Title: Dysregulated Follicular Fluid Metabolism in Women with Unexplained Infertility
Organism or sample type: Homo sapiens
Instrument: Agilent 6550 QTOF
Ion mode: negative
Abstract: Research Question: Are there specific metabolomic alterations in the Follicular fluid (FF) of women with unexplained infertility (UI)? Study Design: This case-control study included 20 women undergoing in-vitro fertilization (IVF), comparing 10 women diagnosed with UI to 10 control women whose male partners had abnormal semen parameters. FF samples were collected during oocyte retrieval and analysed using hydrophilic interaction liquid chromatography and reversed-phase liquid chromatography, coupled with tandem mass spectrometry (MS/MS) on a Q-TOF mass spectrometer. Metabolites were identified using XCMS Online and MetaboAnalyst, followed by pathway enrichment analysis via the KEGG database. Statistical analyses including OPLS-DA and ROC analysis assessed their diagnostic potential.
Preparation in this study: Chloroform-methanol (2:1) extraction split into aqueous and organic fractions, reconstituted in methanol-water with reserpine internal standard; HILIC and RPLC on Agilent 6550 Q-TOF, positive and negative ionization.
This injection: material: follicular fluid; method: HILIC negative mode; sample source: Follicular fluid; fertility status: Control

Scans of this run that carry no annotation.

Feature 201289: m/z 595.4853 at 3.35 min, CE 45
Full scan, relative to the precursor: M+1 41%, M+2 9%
(123.079 187)
(126.016 209)
(127.110 240)
(132.027 164)
(141.125 453)
(157.082 162)
(171.099 260)
(172.102 149)
(194.111 129)
(239.835 128)
(279.224 861)
(280.231 429)
(281.217 165)
(281.239 219)
(282.250 118)
(295.224 167)
(297.238 856)
(298.240 341)
(308.975 131)
(313.230 438)
(315.249 999)
(316.247 133)
(320.970 130)
(373.343 130)
(393.015 173)
(406.367 121)
(437.376 172)
(488.997 119)
(542.459 124)
(559.469 224)
(560.457 223)
(561.476 158)
(577.475 633)
(578.432 167)
(578.479 483)
(595.490 999)

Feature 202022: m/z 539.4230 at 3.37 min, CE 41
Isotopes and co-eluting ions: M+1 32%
(127.110 118)
(141.123 43)
(142.131 59)
(143.105 36)
(152.988 31)
(154.979 32)
(171.101 48)
(171.134 59)
(179.175 60)
(197.170 51)
(201.108 48)
(211.126 38)
(220.003 59)
(223.161 83)
(224.059 54)
(225.063 39)
(255.225 241)
(256.232 34)
(279.228 120)
(297.198 47)
(297.238 189)
(298.243 123)
(309.979 45)
(313.208 48)
(313.230 127)
(315.247 999)
(316.255 226)
(316.995 31)
(351.016 44)
(371.292 46)
(477.422 68)
(478.429 35)
(495.416 35)
(521.420 63)
(522.411 48)
(539.422 58)

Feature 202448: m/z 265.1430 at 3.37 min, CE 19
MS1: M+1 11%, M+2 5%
(101.020 40)
(105.039 70)
(119.029 24)
(120.015 46)
(137.064 20)
(153.013 69)
(153.984 62)
(156.069 19)
(169.016 34)
(174.092 10)
(179.033 29)
(182.987 17)
(197.004 9)
(198.006 17)
(207.065 7)
(207.075 29)
(207.982 41)
(209.089 28)
(240.941 27)
(240.978 33)
(244.948 40)
(246.857 25)
(246.978 59)
(248.973 14)
(265.142 999)

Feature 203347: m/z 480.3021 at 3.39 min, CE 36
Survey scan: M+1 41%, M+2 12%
(113.022 20)
(123.115 33)
(129.043 22)
(137.055 29)
(141.125 72)
(166.033 20)
(168.039 102)
(183.183 37)
(191.000 28)
(224.065 31)
(230.972 24)
(253.249 28)
(255.227 999)
(256.231 152)
(267.166 37)
(297.238 38)
(309.244 20)
(312.954 23)
(313.230 37)
(315.006 24)
(316.016 23)
(355.012 24)
(380.229 20)
(380.978 23)
(383.303 37)
(401.333 69)
(427.313 46)
(429.339 31)
(445.320 68)
(463.401 23)

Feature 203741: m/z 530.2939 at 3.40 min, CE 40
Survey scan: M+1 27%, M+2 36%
(152.993 54)
(168.038 56)
(224.064 132)
(242.070 26)
(255.228 999)
(256.230 219)
(257.230 31)
(478.375 23)

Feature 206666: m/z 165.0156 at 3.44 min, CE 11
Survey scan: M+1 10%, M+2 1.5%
(106.974 515)
(116.994 299)
(117.010 52)
(121.026 999)
(122.030 432)
(126.995 213)
(132.861 145)
(147.887 354)
(151.017 226)

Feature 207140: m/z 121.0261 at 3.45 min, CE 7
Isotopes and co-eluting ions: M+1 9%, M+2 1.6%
(121.026 999)

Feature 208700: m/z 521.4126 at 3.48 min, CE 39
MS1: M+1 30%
(101.023 586)
(112.889 361)
(113.092 410)
(115.034 393)
(123.075 370)
(168.984 373)
(169.012 549)
(204.005 507)
(221.011 404)
(225.217 532)
(241.177 371)
(253.213 666)
(267.189 425)
(271.225 402)
(290.971 442)
(294.030 353)
(305.246 405)
(336.282 488)
(359.330 452)
(360.327 495)
(362.970 462)
(368.925 366)
(377.332 480)
(378.299 414)
(385.302 392)
(391.278 434)
(405.337 452)
(461.423 392)
(477.420 533)
(479.420 398)
(485.387 426)
(489.351 362)
(503.398 514)
(504.408 778)
(505.419 999)
(521.416 598)

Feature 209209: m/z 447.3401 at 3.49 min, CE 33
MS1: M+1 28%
(116.991 189)
(119.045 310)
(143.076 197)
(148.084 254)
(156.850 193)
(156.990 283)
(165.119 227)
(173.134 226)
(244.141 227)
(254.992 263)
(267.975 226)
(274.219 209)
(279.977 197)
(283.255 235)
(292.016 246)
(310.983 225)
(322.983 225)
(346.977 192)
(375.317 247)
(376.085 214)
(385.340 362)
(386.343 286)
(388.286 253)
(388.361 208)
(389.337 190)
(403.348 999)
(404.352 749)
(404.942 225)
(405.375 319)
(406.372 563)
(407.328 213)
(414.299 333)
(429.332 987)
(431.350 763)
(433.325 407)
(447.339 314)

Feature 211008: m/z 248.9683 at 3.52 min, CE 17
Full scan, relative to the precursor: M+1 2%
(108.014 14)
(179.019 30)
(199.903 8)
(216.756 12)
(248.968 999)

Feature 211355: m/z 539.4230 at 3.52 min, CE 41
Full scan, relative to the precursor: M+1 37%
(111.079 159)
(127.109 64)
(141.125 71)
(157.120 73)
(165.087 92)
(169.121 85)
(171.094 52)
(179.177 61)
(197.186 54)
(213.173 59)
(214.181 61)
(223.165 133)
(224.065 53)
(224.170 72)
(225.184 59)
(255.230 478)
(259.185 80)
(279.229 284)
(297.192 77)
(297.240 486)
(298.208 60)
(298.243 149)
(313.196 72)
(313.228 240)
(315.247 999)
(316.221 70)
(316.251 521)
(317.261 55)
(335.267 95)
(343.961 72)
(364.970 53)
(373.959 57)
(411.924 55)
(521.305 75)
(522.420 71)
(539.420 100)

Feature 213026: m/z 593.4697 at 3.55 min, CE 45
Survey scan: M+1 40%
(125.090 195)
(141.124 191)
(171.100 492)
(182.126 123)
(183.135 101)
(185.110 111)
(201.109 203)
(268.220 103)
(277.210 221)
(279.228 649)
(280.231 114)
(281.241 309)
(295.220 321)
(295.261 100)
(296.225 119)
(297.239 804)
(298.243 140)
(313.233 340)
(314.240 107)
(315.248 999)
(316.248 206)
(386.013 374)
(435.029 112)
(501.463 139)
(513.455 125)
(514.463 117)
(551.497 126)
(557.450 132)
(558.452 307)
(559.463 357)
(560.465 172)
(575.455 182)
(576.464 103)
(577.470 594)
(578.474 236)
(593.463 430)

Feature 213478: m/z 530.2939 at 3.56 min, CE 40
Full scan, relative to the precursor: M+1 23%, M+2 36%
(101.020 20)
(152.993 47)
(168.039 41)
(224.064 91)
(255.228 999)
(256.231 173)
(257.226 21)
(305.242 22)
(473.257 22)

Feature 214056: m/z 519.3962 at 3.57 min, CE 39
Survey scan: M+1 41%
(144.055 308)
(168.101 249)
(171.100 396)
(182.983 327)
(192.980 208)
(197.187 205)
(249.182 251)
(267.191 221)
(269.203 203)
(271.227 300)
(297.240 276)
(319.299 286)
(329.270 276)
(347.288 276)
(347.327 260)
(349.348 225)
(373.264 258)
(377.333 430)
(378.991 299)
(391.317 219)
(403.318 247)
(406.064 257)
(433.986 247)
(441.405 205)
(457.395 580)
(459.414 375)
(475.410 386)
(476.414 267)
(483.363 283)
(485.389 255)
(501.381 999)
(502.388 703)
(503.404 723)
(504.381 222)
(504.408 315)
(519.399 340)

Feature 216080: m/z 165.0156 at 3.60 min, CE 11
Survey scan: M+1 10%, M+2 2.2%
(108.018 293)
(108.045 40)
(116.994 64)
(121.025 999)
(122.029 665)
(132.861 856)
(165.016 198)

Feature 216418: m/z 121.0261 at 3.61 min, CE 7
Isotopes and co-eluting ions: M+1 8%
(121.025 999)

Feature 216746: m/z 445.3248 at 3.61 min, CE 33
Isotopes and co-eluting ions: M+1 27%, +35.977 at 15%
(113.058 229)
(121.105 324)
(127.113 309)
(138.004 289)
(163.111 331)
(205.156 489)
(209.109 339)
(221.137 264)
(223.165 240)
(224.024 258)
(229.155 282)
(245.996 216)
(246.966 218)
(263.299 280)
(269.191 245)
(277.248 213)
(282.994 361)
(283.193 229)
(300.973 352)
(316.982 245)
(327.287 239)
(345.979 230)
(375.123 229)
(385.347 232)
(401.332 567)
(402.329 318)
(403.350 999)
(404.318 287)
(404.353 319)
(407.258 575)
(427.287 251)
(427.313 243)
(429.295 209)
(429.326 765)
(430.331 310)
(445.328 340)

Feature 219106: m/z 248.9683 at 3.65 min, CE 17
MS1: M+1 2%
(155.009 9)
(211.985 5)
(228.975 10)
(245.149 15)
(248.967 999)

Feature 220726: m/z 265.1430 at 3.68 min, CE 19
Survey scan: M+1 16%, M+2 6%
(103.035 55)
(111.009 53)
(115.005 24)
(119.006 17)
(120.990 32)
(121.032 14)
(135.001 31)
(137.019 23)
(147.043 12)
(160.040 31)
(161.019 38)
(162.006 31)
(190.992 8)
(192.982 26)
(202.993 56)
(207.040 26)
(207.083 102)
(216.986 43)
(219.018 41)
(219.842 27)
(221.036 39)
(221.052 27)
(226.108 22)
(226.998 40)
(240.968 34)
(244.973 80)
(265.141 999)

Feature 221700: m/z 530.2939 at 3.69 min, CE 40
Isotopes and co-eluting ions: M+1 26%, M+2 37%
(152.992 22)
(224.064 105)
(225.065 29)
(255.191 47)
(255.228 999)
(256.231 183)
(263.226 28)

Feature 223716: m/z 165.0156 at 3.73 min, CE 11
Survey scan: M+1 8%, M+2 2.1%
(116.996 280)
(119.002 338)
(121.027 999)
(124.038 185)
(132.865 191)
(165.012 507)

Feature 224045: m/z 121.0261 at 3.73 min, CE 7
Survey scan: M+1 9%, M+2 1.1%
(102.742 78)
(121.026 999)

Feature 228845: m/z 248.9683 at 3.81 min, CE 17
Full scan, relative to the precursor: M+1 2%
(136.970 6)
(223.013 19)
(230.998 8)
(248.968 999)

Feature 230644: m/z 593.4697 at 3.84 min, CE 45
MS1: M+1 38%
(125.093 129)
(127.109 182)
(139.110 98)
(141.125 226)
(155.100 122)
(169.119 140)
(171.098 328)
(200.100 125)
(201.108 318)
(232.987 156)
(254.983 93)
(277.207 218)
(279.226 999)
(280.229 250)
(281.237 224)
(295.223 128)
(297.236 735)
(301.214 91)
(313.236 171)
(315.248 906)
(316.247 350)
(333.299 93)
(373.344 150)
(495.446 99)
(513.459 171)
(515.479 170)
(516.482 114)
(542.448 106)
(557.444 116)
(559.467 400)
(560.463 134)
(575.461 470)
(576.208 107)
(577.472 697)
(578.472 370)
(593.469 299)

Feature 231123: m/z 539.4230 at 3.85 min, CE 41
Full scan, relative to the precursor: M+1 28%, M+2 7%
(108.990 97)
(111.004 114)
(113.022 136)
(115.037 150)
(123.005 105)
(130.977 119)
(141.125 112)
(169.154 80)
(171.096 101)
(179.178 89)
(201.109 161)
(202.020 75)
(208.251 92)
(224.068 91)
(255.227 829)
(256.233 177)
(271.257 69)
(279.229 141)
(297.238 533)
(313.229 76)
(315.248 999)
(316.251 263)
(335.254 76)
(345.792 102)
(363.994 95)
(377.049 99)
(393.297 84)
(477.417 128)
(478.269 85)
(496.440 117)
(504.348 94)
(505.412 70)
(521.370 76)
(521.415 255)
(522.419 77)
(539.422 215)

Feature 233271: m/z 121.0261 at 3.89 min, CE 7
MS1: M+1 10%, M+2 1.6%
(121.026 999)

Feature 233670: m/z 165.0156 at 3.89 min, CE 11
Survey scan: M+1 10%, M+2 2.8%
(116.991 469)
(121.027 999)
(122.026 271)
(125.010 159)
(132.864 688)
(133.007 67)
(139.036 262)

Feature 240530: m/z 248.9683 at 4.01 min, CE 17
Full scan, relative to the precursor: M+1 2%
(117.492 17)
(248.968 999)

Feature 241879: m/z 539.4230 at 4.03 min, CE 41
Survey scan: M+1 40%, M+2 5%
(111.002 97)
(125.096 92)
(127.110 167)
(140.113 96)
(141.125 161)
(142.128 80)
(143.105 147)
(153.987 85)
(176.994 71)
(197.043 88)
(201.109 108)
(204.841 82)
(215.022 159)
(228.985 72)
(230.977 73)
(243.114 93)
(255.227 923)
(256.229 79)
(280.228 88)
(297.241 298)
(298.242 131)
(313.202 97)
(315.205 83)
(315.249 999)
(316.247 201)
(346.972 72)
(356.978 86)
(459.407 87)
(476.953 85)
(477.420 98)
(495.390 80)
(495.437 109)
(521.385 98)
(521.414 222)
(523.423 92)
(539.426 252)

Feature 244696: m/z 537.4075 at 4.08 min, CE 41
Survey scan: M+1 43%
(115.036 201)
(128.080 87)
(139.106 85)
(143.100 81)
(155.099 112)
(171.094 119)
(179.179 86)
(183.152 125)
(199.991 95)
(224.050 132)
(255.230 513)
(259.186 140)
(281.241 106)
(297.239 209)
(313.232 81)
(315.212 110)
(315.248 999)
(316.247 207)
(333.273 390)
(334.277 82)
(335.287 88)
(336.983 90)
(457.398 118)
(475.402 295)
(476.406 131)
(493.421 115)
(494.413 125)
(496.446 124)
(502.395 103)
(503.410 97)
(519.399 284)
(520.402 170)
(521.408 190)
(522.418 171)
(522.446 88)
(537.408 159)

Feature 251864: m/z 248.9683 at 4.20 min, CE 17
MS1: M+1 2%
(160.049 10)
(167.044 14)
(248.968 999)

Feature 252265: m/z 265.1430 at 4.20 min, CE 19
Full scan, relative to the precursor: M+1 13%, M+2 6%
(100.995 14)
(102.024 87)
(105.049 25)
(110.021 16)
(111.002 45)
(112.009 103)
(127.042 20)
(129.091 35)
(146.904 28)
(148.983 37)
(152.871 22)
(158.033 32)
(178.991 33)
(185.041 35)
(195.135 91)
(207.052 62)
(207.085 78)
(211.022 61)
(212.003 25)
(216.986 39)
(218.976 73)
(223.045 27)
(223.169 45)
(224.082 53)
(225.987 31)
(226.990 82)
(232.051 39)
(248.977 100)
(248.995 112)
(265.144 999)

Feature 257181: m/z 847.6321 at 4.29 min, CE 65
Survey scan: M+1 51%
(112.984 24)
(168.039 999)
(169.042 31)
(797.648 32)

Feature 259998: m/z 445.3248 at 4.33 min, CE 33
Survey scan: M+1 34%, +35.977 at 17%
(106.041 620)
(109.065 770)
(111.024 441)
(119.014 471)
(125.080 650)
(144.977 535)
(159.019 744)
(159.061 477)
(170.982 462)
(182.979 448)
(205.160 521)
(210.997 412)
(212.070 420)
(212.972 693)
(223.165 984)
(259.202 510)
(260.976 473)
(272.025 422)
(279.223 462)
(289.982 442)
(308.993 696)
(320.993 485)
(324.992 421)
(357.985 527)
(365.994 650)
(385.300 742)
(385.916 460)
(401.299 511)
(401.337 999)
(402.346 430)
(406.970 762)
(411.385 604)
(427.315 480)
(429.295 566)
(429.330 533)
(430.337 631)

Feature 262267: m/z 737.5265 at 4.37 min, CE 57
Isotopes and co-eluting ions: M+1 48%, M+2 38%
(116.991 30)
(168.039 999)
(169.043 60)
(687.534 38)
(688.532 22)

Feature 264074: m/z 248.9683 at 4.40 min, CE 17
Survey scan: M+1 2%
(248.968 999)
(249.028 16)

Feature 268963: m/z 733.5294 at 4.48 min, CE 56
(108.899 59)
(108.986 30)
(112.984 55)
(123.005 29)
(124.998 46)
(125.095 35)
(146.984 42)
(168.009 57)
(168.039 999)
(170.984 49)
(172.026 29)
(174.980 27)
(213.043 33)
(241.018 33)
(283.012 29)
(284.979 41)
(286.869 30)
(300.979 37)
(302.945 30)
(302.983 34)
(314.986 47)
(317.994 28)
(335.006 29)
(342.007 28)
(359.978 32)
(408.996 31)
(434.963 38)
(438.485 38)
(461.548 32)
(479.988 47)
(488.989 27)
(506.978 27)
(566.960 30)
(623.973 28)
(648.175 30)
(687.529 41)

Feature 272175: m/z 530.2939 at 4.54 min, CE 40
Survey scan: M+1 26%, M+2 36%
(152.992 27)
(168.038 42)
(224.064 80)
(255.228 999)
(256.232 184)

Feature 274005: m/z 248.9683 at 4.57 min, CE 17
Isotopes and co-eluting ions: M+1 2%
(105.992 16)
(164.006 15)
(185.995 15)
(186.979 22)
(222.012 32)
(223.045 11)
(228.981 11)
(248.968 999)

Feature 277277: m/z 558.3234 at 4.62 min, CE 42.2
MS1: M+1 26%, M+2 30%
(168.040 61)
(224.066 162)
(242.076 22)
(281.242 138)
(282.244 29)
(283.259 999)
(284.208 30)
(284.262 212)
(517.965 28)
